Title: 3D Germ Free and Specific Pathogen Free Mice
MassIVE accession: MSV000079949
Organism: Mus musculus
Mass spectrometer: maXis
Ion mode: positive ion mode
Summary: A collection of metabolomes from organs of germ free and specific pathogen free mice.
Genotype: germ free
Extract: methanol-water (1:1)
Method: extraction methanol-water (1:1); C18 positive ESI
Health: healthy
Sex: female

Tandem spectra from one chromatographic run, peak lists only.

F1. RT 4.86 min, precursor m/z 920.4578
MZ 514.809 INT 999
MZ 746.403 INT 895
MZ 775.995 INT 895
MZ 477.967 INT 869
MZ 496.292 INT 869
MZ 187.107 INT 830
MZ 272.094 INT 830
MZ 377.213 INT 830
MZ 167.082 INT 804
MZ 418.235 INT 804
MZ 226.126 INT 765
MZ 526.278 INT 765
MZ 202.084 INT 739
MZ 584.316 INT 739

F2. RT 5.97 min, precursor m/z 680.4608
MZ 680.456 INT 999
MZ 423.174 INT 514
MZ 133.091 INT 478
MZ 144.076 INT 478
MZ 447.224 INT 464
MZ 293.170 INT 457
MZ 446.762 INT 415
MZ 493.009 INT 408
MZ 619.116 INT 408
MZ 381.758 INT 401
MZ 437.184 INT 373
MZ 663.919 INT 373
MZ 323.190 INT 345
MZ 580.025 INT 345

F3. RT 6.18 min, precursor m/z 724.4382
MZ 437.196 INT 999
MZ 438.201 INT 498
MZ 189.073 INT 119
MZ 453.172 INT 109
MZ 145.104 INT 106
MZ 309.131 INT 104
MZ 331.220 INT 100
MZ 532.956 INT 92
MZ 618.800 INT 92
MZ 460.915 INT 91
MZ 164.930 INT 89
MZ 420.159 INT 83
MZ 439.206 INT 83
MZ 480.978 INT 82

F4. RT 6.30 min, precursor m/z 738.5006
MZ 738.504 INT 999
MZ 209.886 INT 417
MZ 382.220 INT 411
MZ 531.067 INT 354
MZ 736.490 INT 354
MZ 629.028 INT 342
MZ 184.079 INT 335
MZ 448.807 INT 335
MZ 155.092 INT 329
MZ 198.122 INT 329
MZ 545.232 INT 323
MZ 123.113 INT 316
MZ 406.820 INT 316
MZ 215.140 INT 310

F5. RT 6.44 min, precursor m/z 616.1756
MZ 616.177 INT 999
MZ 527.213 INT 663
MZ 528.214 INT 602
MZ 614.239 INT 309
MZ 529.224 INT 183
MZ 557.156 INT 180
MZ 140.071 INT 147
MZ 124.939 INT 144
MZ 495.246 INT 140
MZ 342.151 INT 133
MZ 211.112 INT 131
MZ 260.170 INT 131
MZ 104.109 INT 129
MZ 300.024 INT 129

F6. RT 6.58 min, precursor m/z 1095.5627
MZ 526.290 INT 999
MZ 527.296 INT 241
MZ 385.271 INT 195
MZ 570.261 INT 181
MZ 568.338 INT 113
MZ 592.261 INT 88
MZ 508.280 INT 81
MZ 548.274 INT 76
MZ 184.075 INT 73
MZ 528.296 INT 67
MZ 569.338 INT 53
MZ 524.268 INT 48
MZ 434.366 INT 44
MZ 571.259 INT 44

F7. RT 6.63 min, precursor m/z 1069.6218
MZ 544.339 INT 999
MZ 568.336 INT 434
MZ 545.342 INT 428
MZ 566.319 INT 303
MZ 569.344 INT 293
MZ 104.108 INT 183
MZ 546.341 INT 113
MZ 526.326 INT 101
MZ 548.268 INT 100
MZ 544.415 INT 93
MZ 507.244 INT 88
MZ 184.073 INT 84
MZ 570.344 INT 80
MZ 570.388 INT 68

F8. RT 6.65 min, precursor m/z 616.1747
MZ 616.173 INT 999
MZ 557.156 INT 425
MZ 437.207 INT 186
MZ 104.105 INT 184
MZ 498.144 INT 174
MZ 287.210 INT 132
MZ 194.956 INT 129
MZ 457.281 INT 112
MZ 215.128 INT 110
MZ 614.183 INT 110
MZ 393.159 INT 105
MZ 438.214 INT 102
MZ 493.257 INT 100
MZ 266.220 INT 97

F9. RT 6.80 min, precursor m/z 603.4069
MZ 603.410 INT 999
MZ 459.242 INT 296
MZ 341.293 INT 172
MZ 267.259 INT 161
MZ 340.288 INT 146
MZ 247.241 INT 141
MZ 453.215 INT 139
MZ 184.077 INT 137
MZ 208.004 INT 119
MZ 349.043 INT 119
MZ 520.248 INT 119
MZ 136.932 INT 115
MZ 247.262 INT 115
MZ 475.215 INT 115

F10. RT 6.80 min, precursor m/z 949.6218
MZ 496.340 INT 999
MZ 497.342 INT 617
MZ 104.108 INT 130
MZ 518.324 INT 122
MZ 498.343 INT 119
MZ 519.326 INT 101
MZ 184.076 INT 76
MZ 478.337 INT 70
MZ 388.178 INT 60
MZ 406.832 INT 55
MZ 272.238 INT 49
MZ 624.287 INT 48
MZ 596.253 INT 45
MZ 446.137 INT 43

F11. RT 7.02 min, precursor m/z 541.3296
MZ 485.262 INT 999
MZ 104.110 INT 705
MZ 486.263 INT 229
MZ 485.167 INT 87
MZ 184.071 INT 84
MZ 485.326 INT 80
MZ 240.101 INT 77
MZ 318.246 INT 71
MZ 538.420 INT 71
MZ 504.289 INT 70
MZ 86.100 INT 69
MZ 133.082 INT 65
MZ 386.063 INT 65
MZ 504.347 INT 62

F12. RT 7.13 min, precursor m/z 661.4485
MZ 661.451 INT 999
MZ 191.049 INT 138
MZ 313.677 INT 136
MZ 165.061 INT 134
MZ 396.198 INT 134
MZ 315.133 INT 132
MZ 385.174 INT 132
MZ 341.262 INT 128
MZ 387.138 INT 123
MZ 391.173 INT 123
MZ 343.224 INT 121
MZ 603.113 INT 121
MZ 179.081 INT 119
MZ 317.215 INT 115

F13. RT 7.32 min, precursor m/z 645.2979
MZ 465.238 INT 999
MZ 286.992 INT 512
MZ 466.236 INT 223
MZ 234.984 INT 141
MZ 352.311 INT 125
MZ 645.295 INT 121
MZ 527.289 INT 117
MZ 549.204 INT 111
MZ 224.938 INT 106
MZ 268.987 INT 106
MZ 325.212 INT 104
MZ 542.470 INT 104
MZ 287.996 INT 102
MZ 356.172 INT 102

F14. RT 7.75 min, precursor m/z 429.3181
MZ 429.320 INT 999
MZ 343.221 INT 146
MZ 170.854 INT 96
MZ 81.063 INT 93
MZ 159.124 INT 93
MZ 121.096 INT 89
MZ 133.087 INT 87
MZ 187.115 INT 87
MZ 271.078 INT 86
MZ 135.005 INT 84
MZ 130.036 INT 80
MZ 153.037 INT 80
MZ 324.321 INT 80
MZ 353.188 INT 80

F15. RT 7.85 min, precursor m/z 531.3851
MZ 531.389 INT 999
MZ 143.017 INT 182
MZ 171.125 INT 114
MZ 209.115 INT 110
MZ 190.189 INT 103
MZ 144.016 INT 100
MZ 201.124 INT 99
MZ 510.433 INT 99
MZ 247.122 INT 97
MZ 236.031 INT 93
MZ 421.125 INT 93
MZ 368.957 INT 91
MZ 313.269 INT 88
MZ 297.243 INT 85

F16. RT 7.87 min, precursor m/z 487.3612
MZ 487.360 INT 999
MZ 193.084 INT 102
MZ 321.246 INT 97
MZ 213.145 INT 87
MZ 179.100 INT 86
MZ 213.011 INT 82
MZ 172.034 INT 80
MZ 148.042 INT 78
MZ 391.271 INT 78
MZ 137.135 INT 73
MZ 347.255 INT 73
MZ 363.010 INT 73
MZ 121.055 INT 72
MZ 211.101 INT 72

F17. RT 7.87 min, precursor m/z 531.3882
MZ 531.384 INT 999
MZ 117.091 INT 213
MZ 358.171 INT 166
MZ 524.064 INT 142
MZ 471.090 INT 132
MZ 514.353 INT 128
MZ 297.973 INT 127
MZ 316.101 INT 115
MZ 96.926 INT 111
MZ 200.105 INT 111
MZ 226.180 INT 111
MZ 249.092 INT 111
MZ 353.304 INT 111
MZ 184.125 INT 108

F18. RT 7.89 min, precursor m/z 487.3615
MZ 487.363 INT 999
MZ 86.101 INT 136
MZ 341.336 INT 120
MZ 310.044 INT 112
MZ 193.088 INT 111
MZ 235.095 INT 105
MZ 239.120 INT 103
MZ 130.079 INT 101
MZ 133.069 INT 101
MZ 182.976 INT 98
MZ 135.094 INT 95
MZ 383.159 INT 95
MZ 309.191 INT 94
MZ 417.280 INT 86

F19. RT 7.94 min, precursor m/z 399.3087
MZ 399.308 INT 999
MZ 343.223 INT 168
MZ 175.147 INT 115
MZ 129.063 INT 112
MZ 251.245 INT 101
MZ 397.231 INT 101
MZ 184.071 INT 94
MZ 296.283 INT 94
MZ 163.014 INT 93
MZ 191.070 INT 91
MZ 205.190 INT 88
MZ 355.205 INT 88
MZ 384.330 INT 88
MZ 165.168 INT 83

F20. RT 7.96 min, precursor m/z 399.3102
MZ 399.309 INT 999
MZ 296.298 INT 171
MZ 217.197 INT 146
MZ 247.985 INT 114
MZ 107.015 INT 110
MZ 285.109 INT 110
MZ 132.101 INT 101
MZ 274.236 INT 97
MZ 338.355 INT 97
MZ 197.127 INT 93
MZ 133.100 INT 89
MZ 286.117 INT 89
MZ 324.335 INT 89
MZ 315.164 INT 88

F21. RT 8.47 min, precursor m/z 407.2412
MZ 407.236 INT 999
MZ 113.061 INT 239
MZ 172.156 INT 169
MZ 114.962 INT 162
MZ 189.010 INT 137
MZ 195.173 INT 135
MZ 141.055 INT 131
MZ 139.039 INT 125
MZ 255.155 INT 123
MZ 346.201 INT 123
MZ 128.989 INT 117
MZ 151.113 INT 117
MZ 192.105 INT 117
MZ 262.086 INT 117

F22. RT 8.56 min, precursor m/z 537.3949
MZ 537.393 INT 999
MZ 392.240 INT 67
MZ 369.206 INT 59
MZ 364.212 INT 54
MZ 316.684 INT 53
MZ 97.104 INT 53
MZ 282.277 INT 50
MZ 413.139 INT 49
MZ 265.096 INT 47
MZ 356.018 INT 45
MZ 221.097 INT 43
MZ 436.283 INT 43
MZ 203.999 INT 42
MZ 460.305 INT 42

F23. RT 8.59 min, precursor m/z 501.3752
MZ 501.378 INT 999
MZ 140.066 INT 140
MZ 155.166 INT 93
MZ 97.012 INT 89
MZ 487.825 INT 88
MZ 123.111 INT 79
MZ 239.159 INT 78
MZ 187.148 INT 75
MZ 499.284 INT 74
MZ 411.166 INT 73
MZ 196.068 INT 66
MZ 160.113 INT 65
MZ 235.103 INT 65
MZ 195.076 INT 59

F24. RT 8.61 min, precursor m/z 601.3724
MZ 267.122 INT 999
MZ 323.182 INT 711
MZ 415.171 INT 340
MZ 149.059 INT 254
MZ 268.128 INT 225
MZ 471.236 INT 202
MZ 163.112 INT 157
MZ 527.302 INT 149
MZ 528.316 INT 130
MZ 324.192 INT 127
MZ 267.185 INT 114
MZ 473.257 INT 105
MZ 505.329 INT 88
MZ 219.174 INT 87

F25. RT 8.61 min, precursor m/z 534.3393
MZ 534.339 INT 999
MZ 422.214 INT 343
MZ 423.221 INT 237
MZ 222.112 INT 127
MZ 143.017 INT 114
MZ 246.150 INT 84
MZ 206.124 INT 78
MZ 235.124 INT 78
MZ 279.155 INT 78
MZ 336.237 INT 77
MZ 437.966 INT 77
MZ 205.164 INT 76
MZ 366.146 INT 74
MZ 446.947 INT 74

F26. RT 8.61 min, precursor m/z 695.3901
MZ 695.392 INT 999
MZ 447.283 INT 153
MZ 308.994 INT 142
MZ 576.498 INT 138
MZ 453.159 INT 132
MZ 644.573 INT 121
MZ 362.271 INT 117
MZ 434.337 INT 115
MZ 463.235 INT 115
MZ 693.282 INT 115
MZ 381.222 INT 113
MZ 633.427 INT 111
MZ 475.322 INT 108
MZ 309.273 INT 106

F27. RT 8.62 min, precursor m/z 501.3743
MZ 501.376 INT 999
MZ 219.176 INT 175
MZ 179.067 INT 131
MZ 253.113 INT 125
MZ 105.066 INT 105
MZ 138.053 INT 105
MZ 109.110 INT 98
MZ 243.206 INT 96
MZ 199.088 INT 93
MZ 252.266 INT 91
MZ 423.170 INT 91
MZ 430.225 INT 91
MZ 169.050 INT 88
MZ 343.272 INT 88

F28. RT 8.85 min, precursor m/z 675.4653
MZ 675.465 INT 999
MZ 306.169 INT 308
MZ 503.379 INT 191
MZ 350.208 INT 157
MZ 616.383 INT 157
MZ 133.064 INT 132
MZ 279.154 INT 127
MZ 156.062 INT 115
MZ 613.409 INT 113
MZ 360.273 INT 112
MZ 381.246 INT 112
MZ 260.209 INT 108
MZ 286.840 INT 108
MZ 307.168 INT 108

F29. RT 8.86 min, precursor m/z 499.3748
MZ 236.129 INT 999
MZ 254.138 INT 744
MZ 234.114 INT 501
MZ 181.122 INT 315
MZ 180.141 INT 260
MZ 190.120 INT 255
MZ 218.122 INT 244
MZ 442.288 INT 244
MZ 179.073 INT 224
MZ 162.126 INT 200
MZ 249.104 INT 194
MZ 172.106 INT 192
MZ 172.976 INT 183
MZ 209.112 INT 183

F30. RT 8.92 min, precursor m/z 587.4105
MZ 587.412 INT 999
MZ 421.260 INT 368
MZ 280.158 INT 256
MZ 530.344 INT 254
MZ 216.136 INT 250
MZ 422.250 INT 188
MZ 234.147 INT 178
MZ 281.137 INT 157
MZ 161.133 INT 153
MZ 262.142 INT 147
MZ 469.348 INT 132
MZ 416.228 INT 126
MZ 189.126 INT 124
MZ 284.153 INT 124

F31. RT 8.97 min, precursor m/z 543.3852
MZ 543.386 INT 999
MZ 139.985 INT 138
MZ 501.223 INT 136
MZ 225.081 INT 131
MZ 445.411 INT 129
MZ 249.148 INT 121
MZ 87.046 INT 118
MZ 177.049 INT 118
MZ 257.146 INT 108
MZ 239.092 INT 106
MZ 424.248 INT 106
MZ 135.082 INT 104
MZ 175.021 INT 102
MZ 227.203 INT 100

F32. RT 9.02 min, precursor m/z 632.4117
MZ 632.413 INT 999
MZ 630.401 INT 225
MZ 520.286 INT 218
MZ 572.394 INT 204
MZ 460.267 INT 158
MZ 629.432 INT 149
MZ 408.166 INT 142
MZ 348.133 INT 119
MZ 301.205 INT 116
MZ 500.268 INT 111
MZ 574.389 INT 107
MZ 630.505 INT 98
MZ 104.109 INT 89
MZ 115.079 INT 88

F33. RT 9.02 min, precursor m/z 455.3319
MZ 455.330 INT 999
MZ 163.156 INT 148
MZ 123.119 INT 137
MZ 315.164 INT 127
MZ 174.026 INT 125
MZ 239.199 INT 122
MZ 411.282 INT 118
MZ 175.152 INT 116
MZ 277.262 INT 114
MZ 273.131 INT 112
MZ 141.071 INT 110
MZ 323.140 INT 101
MZ 413.255 INT 101
MZ 193.156 INT 99

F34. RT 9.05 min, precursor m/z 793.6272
MZ 221.176 INT 999
MZ 250.177 INT 875
MZ 266.173 INT 428
MZ 222.179 INT 321
MZ 220.166 INT 167
MZ 408.310 INT 138
MZ 236.163 INT 115
MZ 136.077 INT 114
MZ 249.170 INT 106
MZ 362.303 INT 104
MZ 151.100 INT 84
MZ 108.045 INT 78
MZ 363.308 INT 68
MZ 184.078 INT 68

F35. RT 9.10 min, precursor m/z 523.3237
MZ 523.324 INT 999
MZ 264.130 INT 257
MZ 521.314 INT 243
MZ 220.090 INT 235
MZ 381.325 INT 199
MZ 150.117 INT 192
MZ 441.358 INT 178
MZ 279.133 INT 175
MZ 462.333 INT 166
MZ 466.239 INT 159
MZ 377.246 INT 154
MZ 178.945 INT 146
MZ 521.406 INT 146
MZ 409.249 INT 137

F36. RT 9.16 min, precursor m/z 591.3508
MZ 591.352 INT 999
MZ 281.142 INT 273
MZ 174.097 INT 258
MZ 286.141 INT 252
MZ 263.130 INT 250
MZ 419.200 INT 250
MZ 531.335 INT 248
MZ 237.144 INT 193
MZ 235.134 INT 191
MZ 530.351 INT 170
MZ 463.402 INT 153
MZ 311.159 INT 147
MZ 363.273 INT 147
MZ 504.334 INT 147

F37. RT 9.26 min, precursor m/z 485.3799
MZ 485.381 INT 999
MZ 343.126 INT 174
MZ 238.023 INT 169
MZ 379.215 INT 164
MZ 130.965 INT 162
MZ 382.341 INT 162
MZ 133.066 INT 152
MZ 177.113 INT 148
MZ 221.076 INT 148
MZ 233.153 INT 141
MZ 381.339 INT 136
MZ 107.087 INT 131
MZ 149.001 INT 124
MZ 427.500 INT 122

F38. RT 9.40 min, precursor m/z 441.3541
MZ 441.353 INT 999
MZ 439.313 INT 111
MZ 115.077 INT 101
MZ 169.066 INT 96
MZ 434.119 INT 93
MZ 204.991 INT 89
MZ 170.107 INT 84
MZ 251.154 INT 79
MZ 384.276 INT 79
MZ 439.241 INT 77
MZ 185.823 INT 76
MZ 172.007 INT 74
MZ 328.195 INT 73
MZ 195.859 INT 71

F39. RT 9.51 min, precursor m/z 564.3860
MZ 504.362 INT 999
MZ 258.131 INT 597
MZ 564.384 INT 540
MZ 505.360 INT 275
MZ 392.238 INT 259
MZ 308.149 INT 225
MZ 393.238 INT 223
MZ 310.310 INT 216
MZ 370.260 INT 198
MZ 561.316 INT 179
MZ 280.118 INT 161
MZ 83.090 INT 159
MZ 562.278 INT 139
MZ 282.279 INT 136

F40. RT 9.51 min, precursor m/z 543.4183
MZ 543.423 INT 999
MZ 258.133 INT 299
MZ 183.069 INT 235
MZ 432.293 INT 167
MZ 223.095 INT 143
MZ 197.079 INT 138
MZ 208.074 INT 129
MZ 482.383 INT 124
MZ 116.055 INT 122
MZ 370.264 INT 121
MZ 453.350 INT 121
MZ 91.058 INT 119
MZ 202.069 INT 116
MZ 157.059 INT 114

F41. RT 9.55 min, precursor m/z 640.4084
MZ 640.410 INT 999
MZ 637.398 INT 670
MZ 638.393 INT 429
MZ 203.128 INT 317
MZ 211.101 INT 288
MZ 200.130 INT 250
MZ 297.137 INT 220
MZ 136.078 INT 214
MZ 482.514 INT 212
MZ 618.004 INT 209
MZ 193.084 INT 206
MZ 87.049 INT 203
MZ 319.210 INT 203
MZ 481.148 INT 203

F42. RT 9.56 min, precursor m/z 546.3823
MZ 546.377 INT 999
MZ 183.065 INT 761
MZ 185.079 INT 692
MZ 435.251 INT 605
MZ 544.421 INT 480
MZ 543.419 INT 421
MZ 167.074 INT 352
MZ 434.252 INT 352
MZ 165.058 INT 277
MZ 544.366 INT 256
MZ 489.318 INT 226
MZ 149.096 INT 221
MZ 360.180 INT 217
MZ 342.323 INT 214

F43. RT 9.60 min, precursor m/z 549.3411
MZ 183.066 INT 999
MZ 549.340 INT 977
MZ 546.378 INT 736
MZ 547.380 INT 460
MZ 489.318 INT 379
MZ 377.191 INT 359
MZ 165.055 INT 354
MZ 434.252 INT 344
MZ 205.047 INT 340
MZ 437.210 INT 285
MZ 167.070 INT 280
MZ 378.199 INT 207
MZ 227.086 INT 199
MZ 491.377 INT 197

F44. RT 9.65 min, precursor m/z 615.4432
MZ 615.441 INT 999
MZ 222.073 INT 184
MZ 238.141 INT 175
MZ 205.150 INT 173
MZ 117.092 INT 166
MZ 611.404 INT 157
MZ 613.337 INT 152
MZ 173.062 INT 147
MZ 261.174 INT 147
MZ 611.876 INT 147
MZ 111.046 INT 143
MZ 226.012 INT 143
MZ 284.146 INT 140
MZ 351.195 INT 140

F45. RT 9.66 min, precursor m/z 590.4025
MZ 590.403 INT 999
MZ 478.280 INT 270
MZ 327.330 INT 215
MZ 365.296 INT 210
MZ 587.554 INT 189
MZ 479.277 INT 184
MZ 327.812 INT 182
MZ 234.147 INT 172
MZ 140.960 INT 163
MZ 178.127 INT 163
MZ 288.681 INT 163
MZ 444.718 INT 163
MZ 124.054 INT 155
MZ 349.105 INT 155

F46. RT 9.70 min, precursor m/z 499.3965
MZ 499.397 INT 999
MZ 309.162 INT 103
MZ 235.179 INT 82
MZ 400.366 INT 82
MZ 223.105 INT 78
MZ 207.091 INT 69
MZ 481.196 INT 68
MZ 184.082 INT 66
MZ 439.265 INT 65
MZ 455.358 INT 65
MZ 493.487 INT 65
MZ 307.225 INT 61
MZ 321.381 INT 61
MZ 328.180 INT 61

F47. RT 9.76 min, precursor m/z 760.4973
MZ 760.494 INT 999
MZ 757.516 INT 480
MZ 184.075 INT 340
MZ 758.497 INT 195
MZ 758.026 INT 139
MZ 648.360 INT 135
MZ 757.353 INT 129
MZ 315.178 INT 110
MZ 101.073 INT 109
MZ 317.172 INT 103
MZ 623.496 INT 103
MZ 433.298 INT 101
MZ 322.172 INT 97
MZ 421.194 INT 97

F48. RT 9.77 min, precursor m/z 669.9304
MZ 669.930 INT 999
MZ 87.046 INT 589
MZ 280.153 INT 549
MZ 200.123 INT 310
MZ 415.217 INT 232
MZ 203.131 INT 230
MZ 278.139 INT 220
MZ 319.218 INT 211
MZ 261.169 INT 203
MZ 484.388 INT 201
MZ 132.100 INT 180
MZ 325.804 INT 163
MZ 476.276 INT 163
MZ 201.130 INT 161

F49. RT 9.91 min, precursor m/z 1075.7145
MZ 685.435 INT 999
MZ 413.265 INT 765
MZ 686.440 INT 512
MZ 414.267 INT 124
MZ 687.446 INT 95

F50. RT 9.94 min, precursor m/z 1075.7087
MZ 685.437 INT 999
MZ 686.433 INT 495
MZ 413.266 INT 469
MZ 414.267 INT 211
MZ 687.437 INT 104
MZ 258.176 INT 50
MZ 684.310 INT 48
MZ 693.477 INT 48
MZ 647.083 INT 47
MZ 395.959 INT 45
MZ 867.489 INT 45
MZ 200.121 INT 42
MZ 385.191 INT 41
MZ 682.990 INT 41

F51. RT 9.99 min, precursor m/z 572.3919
MZ 572.392 INT 999
MZ 266.141 INT 257
MZ 249.131 INT 248
MZ 248.128 INT 232
MZ 460.271 INT 177
MZ 239.059 INT 176
MZ 177.086 INT 161
MZ 512.369 INT 152
MZ 220.132 INT 147
MZ 400.248 INT 140
MZ 221.115 INT 138
MZ 461.276 INT 136
MZ 348.142 INT 114
MZ 554.022 INT 90

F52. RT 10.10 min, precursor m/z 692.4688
MZ 692.467 INT 999
MZ 689.516 INT 405
MZ 632.450 INT 391
MZ 633.445 INT 382
MZ 690.522 INT 299
MZ 610.460 INT 271
MZ 498.343 INT 210
MZ 689.443 INT 205
MZ 499.360 INT 130
MZ 284.151 INT 128
MZ 624.361 INT 128
MZ 224.095 INT 126
MZ 687.437 INT 125
MZ 607.380 INT 123

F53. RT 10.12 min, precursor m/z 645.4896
MZ 645.488 INT 999
MZ 157.124 INT 94
MZ 281.139 INT 94
MZ 596.175 INT 89
MZ 625.001 INT 89
MZ 173.148 INT 85
MZ 345.227 INT 82
MZ 343.217 INT 77
MZ 487.263 INT 77
MZ 502.376 INT 77
MZ 346.766 INT 75
MZ 617.441 INT 75
MZ 317.756 INT 74
MZ 640.396 INT 73

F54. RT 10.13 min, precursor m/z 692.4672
MZ 692.468 INT 999
MZ 689.509 INT 364
MZ 689.438 INT 294
MZ 690.510 INT 251
MZ 632.445 INT 188
MZ 633.460 INT 179
MZ 547.402 INT 176
MZ 188.111 INT 160
MZ 405.734 INT 160
MZ 611.470 INT 160
MZ 339.277 INT 153
MZ 481.226 INT 150
MZ 307.190 INT 148
MZ 584.026 INT 148

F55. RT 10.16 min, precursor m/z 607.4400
MZ 322.167 INT 999
MZ 434.288 INT 456
MZ 304.160 INT 314
MZ 276.157 INT 247
MZ 607.439 INT 240
MZ 382.181 INT 208
MZ 605.411 INT 208
MZ 305.161 INT 190
MZ 277.162 INT 171
MZ 278.176 INT 166
MZ 324.179 INT 166
MZ 323.173 INT 143
MZ 547.430 INT 140
MZ 388.284 INT 137

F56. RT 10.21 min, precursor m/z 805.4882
MZ 415.174 INT 999
MZ 527.300 INT 809
MZ 471.237 INT 803
MZ 581.232 INT 307
MZ 528.302 INT 290
MZ 472.240 INT 284
MZ 416.184 INT 220
MZ 582.255 INT 147
MZ 637.302 INT 147
MZ 620.285 INT 133
MZ 564.234 INT 121
MZ 563.226 INT 118
MZ 619.285 INT 118
MZ 583.372 INT 115

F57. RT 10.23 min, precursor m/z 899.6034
MZ 899.606 INT 999
MZ 219.172 INT 165
MZ 220.183 INT 63
MZ 362.261 INT 56
MZ 242.277 INT 46
MZ 333.184 INT 46
MZ 682.878 INT 39
MZ 593.427 INT 39
MZ 239.147 INT 38
MZ 681.502 INT 37
MZ 259.171 INT 37
MZ 79.969 INT 36
MZ 454.210 INT 35
MZ 681.444 INT 35

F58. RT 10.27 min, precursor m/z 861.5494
MZ 717.488 INT 999
MZ 861.555 INT 795
MZ 527.302 INT 722
MZ 471.239 INT 603
MZ 858.505 INT 603
MZ 472.244 INT 554
MZ 415.169 INT 489
MZ 859.536 INT 443
MZ 619.288 INT 410
MZ 859.514 INT 386
MZ 581.244 INT 347
MZ 718.485 INT 342
MZ 528.300 INT 337
MZ 164.007 INT 315

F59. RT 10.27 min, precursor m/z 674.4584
MZ 674.456 INT 999
MZ 335.217 INT 445
MZ 294.137 INT 261
MZ 293.170 INT 186
MZ 295.132 INT 182
MZ 416.282 INT 153
MZ 167.017 INT 143
MZ 391.283 INT 143
MZ 259.151 INT 136
MZ 267.139 INT 132
MZ 421.253 INT 132
MZ 105.875 INT 124
MZ 166.104 INT 122
MZ 239.096 INT 122

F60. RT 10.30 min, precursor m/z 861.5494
MZ 861.553 INT 999
MZ 717.483 INT 411
MZ 859.533 INT 369
MZ 581.242 INT 291
MZ 471.239 INT 290
MZ 718.491 INT 282
MZ 527.298 INT 270
MZ 378.193 INT 266
MZ 816.466 INT 199
MZ 858.520 INT 192
MZ 416.181 INT 189
MZ 815.461 INT 176
MZ 800.530 INT 168
MZ 164.011 INT 164
